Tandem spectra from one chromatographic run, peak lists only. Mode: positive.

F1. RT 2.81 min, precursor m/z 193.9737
135.044 | 100
58.066 | 30
107.050 | 17
170.958 | 5
96.127 | 4

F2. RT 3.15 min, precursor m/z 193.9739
135.044 | 100
58.066 | 29
107.050 | 6
170.958 | 5
163.874 | 3

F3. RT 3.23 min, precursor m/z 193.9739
135.044 | 100
58.066 | 23
107.049 | 10

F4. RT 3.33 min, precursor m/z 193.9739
135.044 | 100
58.066 | 31
107.050 | 15

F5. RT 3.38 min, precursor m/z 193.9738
135.044 | 100
58.066 | 30
107.049 | 11
170.958 | 4

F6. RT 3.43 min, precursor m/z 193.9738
135.044 | 100
58.066 | 29
107.050 | 11
170.957 | 3

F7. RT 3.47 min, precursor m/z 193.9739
135.044 | 100
58.066 | 28
107.049 | 12
94.865 | 3
92.064 | 3

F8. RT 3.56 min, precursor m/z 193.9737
135.044 | 100
58.066 | 31
107.049 | 11
170.958 | 5

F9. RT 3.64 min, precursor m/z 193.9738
135.044 | 100
58.066 | 33
107.049 | 9

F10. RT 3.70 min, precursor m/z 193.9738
135.044 | 100
58.066 | 26
107.049 | 13
170.958 | 7
71.949 | 3

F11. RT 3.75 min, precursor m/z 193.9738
135.044 | 100
58.066 | 28
107.049 | 10
170.958 | 4

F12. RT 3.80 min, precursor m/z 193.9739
135.044 | 100
58.066 | 27
107.050 | 10
170.958 | 4

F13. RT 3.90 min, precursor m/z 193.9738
135.044 | 100
58.066 | 27
107.049 | 8
52.031 | 3

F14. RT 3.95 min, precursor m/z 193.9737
135.044 | 100
58.066 | 27
107.049 | 9
170.958 | 3

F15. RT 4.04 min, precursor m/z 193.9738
135.044 | 100
58.066 | 29
107.049 | 9
58.063 | 4

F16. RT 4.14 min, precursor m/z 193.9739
135.044 | 100
58.066 | 27
170.958 | 7
107.049 | 6
104.858 | 3

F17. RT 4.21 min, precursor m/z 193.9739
135.044 | 100
58.066 | 28
107.050 | 11
170.958 | 5

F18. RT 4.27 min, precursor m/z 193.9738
135.044 | 100
58.066 | 27
107.049 | 9
107.042 | 3

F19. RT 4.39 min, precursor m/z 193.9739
135.044 | 100
58.066 | 26
107.049 | 11
170.958 | 4
186.989 | 4
136.170 | 3
64.925 | 3

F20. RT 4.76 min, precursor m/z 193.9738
135.044 | 100
58.066 | 28
107.049 | 8
190.831 | 4
175.209 | 3

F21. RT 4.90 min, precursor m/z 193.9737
135.044 | 100
58.066 | 23
107.049 | 12
105.070 | 4
54.931 | 3

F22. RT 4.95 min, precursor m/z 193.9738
135.044 | 100
58.066 | 22
107.049 | 12
190.839 | 4
85.960 | 3

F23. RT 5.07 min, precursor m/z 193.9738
135.044 | 100
58.066 | 26
107.049 | 8
170.958 | 4
181.042 | 3

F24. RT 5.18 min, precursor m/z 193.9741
135.044 | 100
58.066 | 18
107.050 | 11
102.944 | 4

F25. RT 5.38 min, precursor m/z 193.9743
135.044 | 100
58.066 | 25
107.049 | 11
180.228 | 4
149.159 | 4

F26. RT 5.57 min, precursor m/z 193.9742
135.044 | 100
58.066 | 28
107.050 | 16

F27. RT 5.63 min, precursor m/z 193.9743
135.044 | 100
58.066 | 31
107.050 | 11
73.001 | 5
80.055 | 5
177.190 | 5
57.069 | 5

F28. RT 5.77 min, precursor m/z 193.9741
135.044 | 100
58.066 | 24
107.050 | 8
54.898 | 3

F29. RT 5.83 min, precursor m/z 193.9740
135.044 | 100
58.066 | 28
107.050 | 14
81.978 | 5

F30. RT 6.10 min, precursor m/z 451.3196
199.037 | 100
98.985 | 66
71.050 | 25
83.050 | 22
292.036 | 5
206.999 | 5

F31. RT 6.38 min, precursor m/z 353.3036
353.303 | 100
172.117 | 12
57.071 | 10
116.054 | 9
285.119 | 7
323.189 | 7
165.884 | 7
56.059 | 6

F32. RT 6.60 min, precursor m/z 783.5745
393.298 | 100
413.267 | 35
301.141 | 11
254.076 | 5
229.135 | 5
633.638 | 5
197.175 | 5

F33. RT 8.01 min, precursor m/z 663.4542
495.266 | 100
383.140 | 54
327.078 | 52
439.203 | 50
607.390 | 43
663.453 | 40
551.329 | 35
57.071 | 19
91.962 | 7
251.047 | 5
634.849 | 4
537.509 | 4
247.286 | 4
528.533 | 4
57.068 | 4
105.069 | 4
195.948 | 3
63.955 | 3

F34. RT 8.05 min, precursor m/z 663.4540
495.265 | 100
439.203 | 54
383.140 | 41
327.078 | 40
663.453 | 33
607.390 | 29
551.328 | 24
57.071 | 20
251.047 | 4

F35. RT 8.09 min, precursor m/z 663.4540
495.265 | 100
663.451 | 68
607.390 | 63
439.203 | 56
383.141 | 46
327.078 | 39
551.327 | 35
57.071 | 19
403.842 | 5
208.013 | 4
161.885 | 4
75.962 | 4
407.376 | 4
126.151 | 4
241.942 | 4
90.860 | 4

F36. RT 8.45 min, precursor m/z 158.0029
125.003 | 100
97.008 | 40
106.992 | 29
78.998 | 13

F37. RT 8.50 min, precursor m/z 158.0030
125.003 | 100
97.008 | 42
106.992 | 28
78.998 | 13

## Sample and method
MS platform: LTQ Orbitrap
Preparation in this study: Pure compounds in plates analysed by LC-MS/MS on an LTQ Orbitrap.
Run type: standard
Material: pure plant-derived natural compounds
Method: LTQ Orbitrap, LC-MS/MS
Title: MSMS-Chooser-[PF076-STDS-01]
MassIVE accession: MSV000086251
